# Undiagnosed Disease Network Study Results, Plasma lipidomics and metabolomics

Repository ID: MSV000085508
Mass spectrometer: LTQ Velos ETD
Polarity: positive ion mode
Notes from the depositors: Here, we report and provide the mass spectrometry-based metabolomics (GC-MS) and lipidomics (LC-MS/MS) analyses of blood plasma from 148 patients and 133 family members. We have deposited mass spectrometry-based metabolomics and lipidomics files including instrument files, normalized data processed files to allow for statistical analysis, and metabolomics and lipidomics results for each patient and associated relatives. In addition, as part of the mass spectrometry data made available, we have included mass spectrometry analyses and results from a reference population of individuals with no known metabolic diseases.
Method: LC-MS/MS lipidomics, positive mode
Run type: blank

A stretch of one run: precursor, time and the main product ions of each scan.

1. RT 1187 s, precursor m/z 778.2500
355.014=30.0
356.070=31.0
356.997=50.0
358.998=25.5
371.081=31.0
372.018=34.6
373.031=82.6
374.032=39.4
375.002=30.6
431.024=36.8
432.008=23.7
444.986=23.8
446.063=31.9
447.013=100.0
448.045=52.8
449.028=59.7
521.107=23.7
523.068=23.3

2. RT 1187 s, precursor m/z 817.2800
309.277=9.4
355.120=12.9
533.752=12.0
559.312=10.5
595.213=11.5
643.667=8.6
659.553=17.1
661.520=11.4
732.362=20.5
739.540=10.3
754.703=20.3
755.571=17.6
757.362=20.7
783.610=28.1
787.217=13.8
798.578=60.0
799.584=100.0
800.650=43.8

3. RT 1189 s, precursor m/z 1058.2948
266.991=16.9
280.946=55.5
281.963=23.3
340.928=33.5
354.984=100.0
355.944=52.1
371.038=20.0
428.913=60.8
430.067=43.6
445.109=15.1
503.066=41.4
504.027=30.2
564.048=25.3
576.939=15.0
653.017=15.5
653.962=18.8
728.093=22.8
1024.179=28.0

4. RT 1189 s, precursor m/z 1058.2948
267.031=10.4
281.011=31.9
341.028=19.2
355.018=100.0
371.005=15.5
414.999=8.4
428.988=46.8
445.029=8.6
489.075=11.4
503.150=37.5
563.000=22.6
577.009=11.6
637.010=7.4
653.106=24.8
727.052=16.8
785.178=8.0
1020.947=12.2
1023.087=16.5

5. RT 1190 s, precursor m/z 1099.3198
266.240=22.6
627.420=18.9
767.591=12.9
814.692=16.2
829.777=19.4
866.428=18.0
897.739=18.6
962.456=19.5
963.930=14.2
964.868=13.2
968.807=24.9
989.686=20.2
1014.926=32.6
1015.613=100.0
1016.878=32.2
1055.854=13.3
1081.143=29.0
1083.150=65.3

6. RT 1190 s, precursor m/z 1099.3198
779.532=20.3
815.365=23.1
855.592=27.5
865.473=21.4
883.410=16.4
885.311=32.5
898.871=19.1
943.330=25.9
952.947=32.1
982.388=16.3
998.058=16.8
1013.737=74.8
1038.233=60.0
1039.072=36.8
1040.160=24.7
1061.792=20.1
1065.013=22.4
1081.270=100.0

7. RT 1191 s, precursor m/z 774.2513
147.065=2.2
149.045=8.3
207.032=3.1
221.085=2.7
223.064=14.1
225.043=8.3
266.999=11.2
281.051=29.0
285.009=26.7
299.062=21.5
341.017=37.0
355.070=100.0
359.029=22.2
371.101=5.8
429.089=9.0

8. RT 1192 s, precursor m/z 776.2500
223.064=19.0
225.043=15.4
266.999=19.1
281.051=39.0
282.052=15.8
283.048=16.7
285.010=36.2
287.005=13.8
299.061=28.0
341.017=34.9
342.016=15.4
343.016=24.2
355.070=100.0
356.070=62.1
357.068=95.0
359.029=18.1
361.026=21.9
431.087=12.2

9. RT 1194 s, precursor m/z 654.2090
149.045=3.7
207.032=3.8
221.084=4.6
223.064=46.8
225.043=8.5
266.999=3.6
281.051=47.7
285.010=6.0
297.082=10.3
299.062=31.0
341.018=2.1
355.070=100.0
371.101=2.5
400.985=3.0
415.037=2.0
475.003=3.5

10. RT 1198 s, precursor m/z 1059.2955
355.088=67.4
356.039=29.3
357.102=24.7
429.034=31.9
431.201=29.9
491.088=19.9
504.072=22.2
505.136=20.1
563.148=27.3
564.180=28.1
565.029=47.4
655.060=27.2
713.117=36.1
729.159=25.0
787.097=23.4
803.134=37.1
1023.092=25.0
1024.999=100.0

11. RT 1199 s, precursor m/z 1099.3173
401.233=49.9
480.175=83.5
505.419=50.9
527.538=48.8
583.611=44.1
655.573=46.2
715.693=41.2
779.605=63.8
900.344=58.6
1000.601=57.3
1016.400=59.4
1025.883=92.0
1047.983=41.4
1054.750=45.7
1065.184=59.2
1075.010=47.2
1081.939=90.8
1082.910=100.0

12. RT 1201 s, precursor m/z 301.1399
98.072=10.4
106.146=25.4
141.164=14.8
148.994=10.0
161.157=13.4
171.030=32.6
175.085=14.7
205.147=10.0
205.867=11.3
236.850=23.6
241.141=16.9
243.245=9.7
244.985=27.4
255.232=47.4
260.079=17.0
273.221=25.1
283.241=100.0
284.257=25.9

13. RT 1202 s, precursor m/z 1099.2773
339.051=22.4
576.238=22.3
765.763=23.0
768.521=31.1
904.100=23.3
975.634=25.4
977.714=22.5
1014.414=100.0
1032.298=31.4
1038.792=46.0
1039.914=29.1
1040.782=29.6
1041.730=50.0
1048.461=24.2
1064.691=22.7
1080.889=87.5
1081.737=78.1
1082.800=29.0

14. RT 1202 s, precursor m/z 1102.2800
451.253=50.8
767.432=40.7
783.726=41.0
856.577=33.4
857.725=49.3
881.475=37.0
903.951=34.0
970.538=69.3
971.597=39.8
983.627=74.7
1016.282=38.1
1017.290=77.3
1039.852=41.0
1041.660=99.9
1060.073=53.7
1065.155=62.5
1066.620=32.8
1083.622=100.0

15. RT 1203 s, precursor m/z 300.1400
125.025=7.8
167.964=7.2
176.152=6.2
194.151=3.6
209.127=3.9
214.949=4.2
222.136=6.7
240.180=21.0
245.016=4.7
247.234=7.5
254.313=14.7
255.268=4.8
258.099=7.0
259.136=7.8
268.205=3.1
282.200=38.0
283.160=62.5
300.144=100.0

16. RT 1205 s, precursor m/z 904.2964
277.132=13.3
281.022=8.8
340.956=6.3
354.968=93.8
370.999=14.1
429.069=16.5
445.068=7.8
503.099=25.8
519.225=5.6
577.108=24.1
798.975=29.8
818.978=13.3
843.691=7.8
867.527=8.2
868.958=100.0
885.470=10.6
886.425=12.6
887.524=32.0

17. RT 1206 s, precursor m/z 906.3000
355.072=28.6
356.061=17.1
357.058=23.8
371.171=9.0
429.111=18.5
431.087=14.4
445.166=7.6
503.115=9.7
504.690=13.9
577.053=11.2
579.006=11.2
801.348=9.9
821.245=8.6
868.687=7.7
869.976=14.6
871.091=100.0
888.456=50.4
889.612=14.9

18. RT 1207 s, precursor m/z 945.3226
759.851=13.7
769.684=13.9
770.992=13.3
775.675=15.4
851.604=16.7
859.703=56.8
860.789=34.7
870.845=17.5
871.765=15.6
883.892=15.0
884.996=40.7
885.754=42.6
898.899=14.7
904.570=13.7
909.225=31.3
926.768=84.0
927.683=100.0
928.658=37.9

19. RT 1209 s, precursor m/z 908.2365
147.067=3.2
149.045=9.7
207.032=4.1
223.064=12.0
225.044=9.8
266.999=17.8
281.051=30.8
285.010=30.8
299.061=22.4
341.018=35.1
355.070=100.0
359.028=20.4
371.102=4.9
374.340=2.2
411.439=2.3
415.034=3.4
429.088=8.0
894.423=2.4

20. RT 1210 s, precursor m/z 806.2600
163.060=3.2
223.064=2.4
237.079=100.0
238.080=26.9
239.076=27.0
311.098=5.9
312.099=2.0
313.095=3.0

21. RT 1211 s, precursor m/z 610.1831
147.066=4.7
149.045=15.0
221.084=31.5
225.043=2.2
239.095=8.9
266.999=10.7
281.051=20.0
285.010=20.5
299.062=12.7
326.966=2.7
344.977=3.4
355.070=100.0
400.984=15.3
415.037=10.8
418.995=4.8
489.056=2.7

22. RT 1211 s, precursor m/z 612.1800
149.045=22.9
221.084=35.5
222.085=11.0
223.081=14.0
239.095=9.8
266.999=11.1
281.051=17.9
283.048=14.5
285.009=18.7
286.010=8.8
287.006=13.6
299.061=12.3
301.059=9.4
355.070=66.5
356.070=45.1
357.067=100.0
402.982=17.8
417.035=13.8

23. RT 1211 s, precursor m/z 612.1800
220.988=4.5
222.987=2.3
280.980=4.8
281.969=2.7
282.965=3.7
355.008=69.7
356.006=55.1
356.978=100.0
370.999=3.6
371.997=3.3
373.018=4.7
578.091=2.6
579.023=7.7
595.006=3.8

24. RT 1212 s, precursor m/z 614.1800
149.045=20.6
151.042=10.5
221.084=24.2
222.085=14.2
223.081=26.6
268.996=12.2
283.048=19.0
285.010=10.4
287.007=22.1
301.059=13.8
355.070=21.2
356.071=28.4
357.068=100.0
358.068=49.7
359.065=59.2
402.982=13.3
404.980=13.1
419.032=10.8

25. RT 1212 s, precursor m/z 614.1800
221.081=3.7
223.093=4.2
269.018=2.4
281.071=2.4
283.063=4.9
284.146=2.0
285.011=2.2
355.063=24.0
356.088=35.6
357.061=100.0
358.052=56.5
359.026=60.4
373.079=4.3
374.055=3.4
375.070=2.9
580.184=2.3
581.073=8.9
597.127=4.7

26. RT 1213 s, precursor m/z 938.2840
147.066=7.7
149.045=14.6
221.084=7.0
223.063=13.5
225.042=15.5
237.079=64.3
266.999=20.0
281.051=34.4
285.009=38.9
299.062=23.9
341.017=52.1
355.069=100.0
359.028=37.3
371.101=5.0
415.032=5.0
429.089=14.9
572.096=3.6
912.849=3.6

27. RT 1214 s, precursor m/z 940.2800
281.158=8.7
341.047=11.6
343.055=10.2
355.084=44.7
356.070=24.7
357.067=43.4
371.111=14.0
429.079=81.1
430.104=46.9
431.095=80.1
447.036=20.7
503.132=9.2
505.056=9.3
653.003=9.3
889.603=9.3
890.539=28.0
891.189=100.0
905.187=37.8

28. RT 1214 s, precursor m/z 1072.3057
266.945=8.8
281.078=17.9
282.017=6.7
341.047=17.0
355.018=77.1
356.107=30.1
371.033=14.4
372.092=6.2
429.065=38.6
430.076=21.7
445.157=13.4
446.109=8.7
503.048=27.0
504.060=23.2
577.152=6.3
578.171=8.2
1036.865=7.8
1038.053=100.0

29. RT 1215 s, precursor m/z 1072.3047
267.040=11.1
268.961=4.0
281.029=28.5
285.122=6.2
299.031=13.0
341.100=21.6
355.017=100.0
359.016=4.9
371.172=30.1
415.080=4.8
429.104=69.2
445.155=30.0
503.032=83.6
577.146=14.4
799.271=5.6
1035.199=9.4
1036.543=36.9
1037.315=86.6

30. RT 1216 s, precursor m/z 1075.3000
281.038=19.3
355.063=43.8
356.085=31.4
357.085=30.4
358.039=10.2
371.163=11.0
428.981=22.1
430.114=17.2
431.095=30.6
432.066=12.8
446.149=12.7
447.196=11.2
503.103=17.2
504.096=31.3
506.081=11.2
1038.122=9.4
1039.054=23.5
1040.227=100.0

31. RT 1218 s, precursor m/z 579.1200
221.183=74.6
223.194=28.3
238.992=54.5
267.284=13.9
281.142=39.8
283.158=41.3
298.911=18.7
301.210=27.9
355.151=44.8
356.151=65.8
357.097=96.4
361.170=15.7
415.077=35.7
417.078=100.0
490.074=12.8
491.018=52.5
563.226=44.6
570.042=12.8

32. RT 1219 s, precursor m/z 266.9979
97.010=20.5
121.087=19.5
144.915=8.8
149.104=24.2
169.067=90.0
176.053=45.0
193.174=22.0
207.253=43.3
211.125=100.0
213.140=48.1
220.164=9.2
221.025=26.9
223.136=30.7
242.893=11.5
251.008=59.4
252.233=65.7
253.179=12.7
256.128=37.3

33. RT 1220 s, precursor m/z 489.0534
147.065=3.9
149.045=18.9
400.984=100.0
418.994=26.0
489.059=5.1

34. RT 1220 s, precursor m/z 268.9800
135.909=0.8
160.207=0.8
252.962=1.4
254.952=0.9
268.979=100.0

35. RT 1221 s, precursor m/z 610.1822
147.065=4.4
149.045=14.8
221.084=30.2
225.043=2.1
239.095=9.4
266.999=10.8
281.051=19.5
285.009=18.8
299.061=12.5
326.965=2.4
344.976=3.4
355.070=100.0
400.984=15.2
415.037=10.2
418.995=4.6
489.056=2.3

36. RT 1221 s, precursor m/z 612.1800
149.045=20.4
221.084=39.3
222.085=8.9
223.081=16.4
239.095=9.6
266.998=10.3
281.051=19.2
282.051=8.5
283.048=13.1
285.009=17.4
287.006=11.9
299.061=11.6
301.059=9.1
355.069=58.8
356.070=35.9
357.067=100.0
402.982=17.4
417.034=12.4

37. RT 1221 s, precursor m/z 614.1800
149.045=19.5
151.041=13.5
221.084=24.7
222.084=12.9
223.080=24.9
241.091=9.9
283.048=20.7
287.007=19.8
301.058=12.1
355.070=20.5
356.070=27.8
357.067=100.0
358.067=46.1
359.064=62.9
402.981=14.9
403.981=9.9
404.978=14.0
419.033=9.9

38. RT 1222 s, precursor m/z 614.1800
221.053=4.2
222.987=2.5
281.016=2.8
282.302=2.6
283.033=6.1
284.072=3.5
285.137=2.8
355.030=21.8
356.016=31.3
357.002=100.0
358.032=56.8
359.028=73.8
373.042=5.3
374.980=3.9
579.870=2.2
581.005=11.3
597.049=5.9

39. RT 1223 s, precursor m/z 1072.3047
251.110=6.5
267.078=10.1
281.100=8.2
341.106=20.6
342.165=9.7
355.165=43.5
356.182=26.2
357.122=19.1
373.060=7.5
429.079=22.8
430.049=10.1
431.159=16.2
503.051=11.7
504.136=22.3
505.131=23.1
578.916=6.4
1038.257=14.4
1039.207=100.0

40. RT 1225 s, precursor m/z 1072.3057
267.116=11.7
269.015=14.2
281.066=15.8
283.066=7.4
325.081=7.6
340.969=15.3
355.007=54.7
356.042=58.8
371.165=19.5
429.176=39.6
430.041=32.7
446.044=9.8
503.085=31.2
504.066=41.4
520.088=10.3
577.165=9.1
1037.509=56.9
1038.163=100.0

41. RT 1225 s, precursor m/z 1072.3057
265.002=5.5
267.029=7.9
281.049=18.9
294.991=5.4
297.079=4.6
325.011=7.4
340.967=13.0
355.035=100.0
371.184=19.8
429.074=78.6
445.057=14.4
503.048=62.6
577.085=15.2
593.063=6.1
815.037=6.6
1014.532=4.2
1035.787=6.2
1037.097=85.8

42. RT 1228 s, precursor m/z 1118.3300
355.022=100.0
429.174=40.4
459.335=59.4
490.798=47.2
562.938=47.9
628.677=71.6
636.983=66.5
649.377=40.9
741.558=41.3
772.480=49.9
813.714=40.3
982.350=69.5
1033.419=61.9
1044.576=78.9
1056.434=46.6
1082.929=56.5
1099.793=49.4
1100.775=62.8

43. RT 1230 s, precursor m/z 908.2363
147.065=2.6
149.045=10.2
207.032=5.7
221.084=2.7
223.064=20.9
225.043=16.0
266.999=18.3
281.051=41.6
285.009=29.8
297.082=2.6
299.062=27.2
341.017=37.7
355.070=100.0
359.028=27.6
371.101=4.4
415.036=4.6
429.088=11.5

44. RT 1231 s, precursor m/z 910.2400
149.045=13.1
223.063=28.0
225.043=16.9
266.999=19.7
281.051=44.8
282.051=14.2
283.049=15.9
285.009=32.2
299.061=32.1
341.017=38.6
342.018=20.2
343.015=21.5
355.070=100.0
356.070=43.6
357.067=57.8
359.028=26.0
360.030=11.7
361.025=13.5

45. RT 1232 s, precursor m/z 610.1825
147.066=4.7
149.045=14.3
221.084=31.0
225.043=2.0
239.095=9.7
266.999=10.7
281.051=19.6
285.010=19.5
299.062=13.3
326.966=2.8
344.975=3.4
355.070=100.0
400.984=15.1
415.037=10.4
418.995=4.6
489.056=2.3

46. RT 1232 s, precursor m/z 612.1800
149.045=18.8
221.084=32.4
222.085=10.1
223.081=12.8
239.095=9.4
266.999=10.3
281.051=18.3
283.048=14.3
285.009=17.2
286.009=7.5
287.006=14.1
299.061=11.2
301.059=8.9
355.069=59.8
356.070=35.6
357.067=100.0
402.982=17.9
417.034=11.6

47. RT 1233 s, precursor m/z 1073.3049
281.059=22.3
281.907=18.8
284.052=20.0
342.990=23.5
355.152=43.8
356.105=35.9
357.169=47.6
371.363=29.7
430.053=27.6
431.070=20.9
503.077=18.5
504.330=23.6
505.197=22.7
580.104=22.0
982.831=19.9
990.718=22.9
1023.938=26.6
1040.095=100.0

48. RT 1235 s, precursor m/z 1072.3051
268.026=12.9
280.894=38.2
340.941=18.4
341.896=12.1
355.038=55.3
356.017=40.9
429.024=32.6
430.004=45.5
445.071=21.9
503.079=38.4
503.976=38.1
988.298=25.0
1012.784=16.7
1022.234=20.7
1036.076=15.1
1037.827=100.0
1040.005=11.7
1054.931=27.8

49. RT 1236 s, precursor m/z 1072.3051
249.049=8.5
266.973=9.3
281.040=17.2
298.856=8.4
340.977=29.8
355.013=100.0
371.120=22.0
429.101=52.4
445.155=19.5
503.089=41.7
947.340=9.6
987.458=14.2
1011.865=10.1
1020.930=16.2
1036.628=52.9
1037.405=61.5
1053.979=20.2
1054.870=14.3

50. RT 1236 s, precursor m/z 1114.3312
337.266=28.2
477.359=15.5
480.309=23.0
609.285=19.2
689.333=15.9
858.143=17.5
994.252=16.7
1029.296=31.8
1030.404=42.5
1053.671=19.5
1055.221=15.2
1055.861=34.2
1066.907=28.4
1072.426=21.8
1075.930=20.9
1080.155=100.0
1096.693=24.3
1097.659=44.9

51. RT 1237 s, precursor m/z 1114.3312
337.207=32.0
339.130=21.9
783.228=23.4
856.265=28.8
857.146=19.4
894.993=28.2
969.807=27.4
1009.569=24.0
1029.247=38.6
1075.422=14.6
1076.893=30.3
1078.232=42.7
1079.200=100.0
1095.712=56.0
1096.607=18.0
1099.223=22.2
1104.679=20.0
1105.508=15.1

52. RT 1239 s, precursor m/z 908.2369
147.065=2.7
149.045=11.0
207.032=7.1
221.085=3.0
223.064=23.9
225.043=14.8
266.999=17.7
281.051=44.0
285.009=31.7
297.082=2.2
299.061=27.6
341.017=38.6
355.070=100.0
359.028=25.0
371.101=3.4
415.037=5.2
429.089=10.9

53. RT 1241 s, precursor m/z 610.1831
147.065=5.0
149.045=15.4
221.084=30.7
239.095=9.4
266.999=11.3
281.051=20.3
285.009=18.1
299.061=13.2
326.966=2.3
344.976=3.3
355.070=100.0
400.984=15.2
415.037=10.3
418.995=4.4
489.055=2.9

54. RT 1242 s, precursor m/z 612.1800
147.065=8.1
149.045=19.3
221.084=34.4
222.085=10.4
223.081=14.4
239.095=10.0
266.998=7.8
281.051=16.0
283.048=14.7
285.010=20.5
287.007=13.1
299.061=11.4
301.059=9.1
355.070=61.5
356.070=38.3
357.067=100.0
402.982=20.3
417.034=12.8

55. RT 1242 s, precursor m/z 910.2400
149.045=16.7
223.064=30.5
225.043=21.3
266.999=23.4
281.051=50.3
282.052=15.5
283.048=19.6
285.009=41.7
286.010=17.4
299.061=33.0
341.017=46.0
342.017=18.4
343.016=21.8
355.070=100.0
356.070=47.0
357.067=57.6
359.028=27.1
361.026=13.9

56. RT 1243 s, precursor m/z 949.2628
355.039=9.5
731.754=11.1
756.701=10.5
780.937=8.8
815.037=9.2
835.996=20.4
855.793=10.7
864.634=39.1
865.441=34.8
889.617=23.9
891.998=13.1
893.422=12.4
903.927=8.9
913.767=10.9
915.500=8.9
931.549=25.7
932.732=100.0
933.795=16.2

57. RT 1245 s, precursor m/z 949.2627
359.128=12.9
617.493=23.1
788.283=15.5
832.159=12.8
843.697=16.7
846.637=13.2
863.488=20.2
864.514=15.8
874.648=13.1
885.579=18.3
887.733=35.6
889.074=18.3
902.540=16.4
920.894=14.4
930.703=53.5
931.597=100.0
932.629=86.7
934.473=20.7

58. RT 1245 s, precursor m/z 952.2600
281.010=13.4
285.020=15.8
355.019=32.9
371.234=17.6
415.046=26.5
703.709=31.1
858.897=14.9
859.521=17.4
866.958=100.0
875.203=37.9
888.829=13.3
891.387=19.9
892.611=17.0
893.706=16.3
894.665=15.5
917.382=18.8
933.612=92.0
934.555=55.7

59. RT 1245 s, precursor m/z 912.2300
223.064=25.3
266.999=20.8
281.051=36.5
283.049=28.7
285.009=34.0
286.010=22.4
287.007=27.1
299.061=27.5
301.059=23.4
341.017=25.9
342.017=20.8
343.015=35.1
355.070=68.1
356.070=55.1
357.067=100.0
358.068=31.1
359.035=22.2
361.027=27.3

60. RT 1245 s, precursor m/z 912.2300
280.966=38.7
282.980=35.2
341.018=35.6
342.938=61.3
354.979=46.8
356.034=46.1
356.989=58.7
371.025=64.2
372.041=60.2
373.018=96.0
373.970=41.0
430.024=36.7
431.013=60.8
445.038=42.9
446.089=40.4
447.027=100.0
448.051=44.9
449.094=37.8
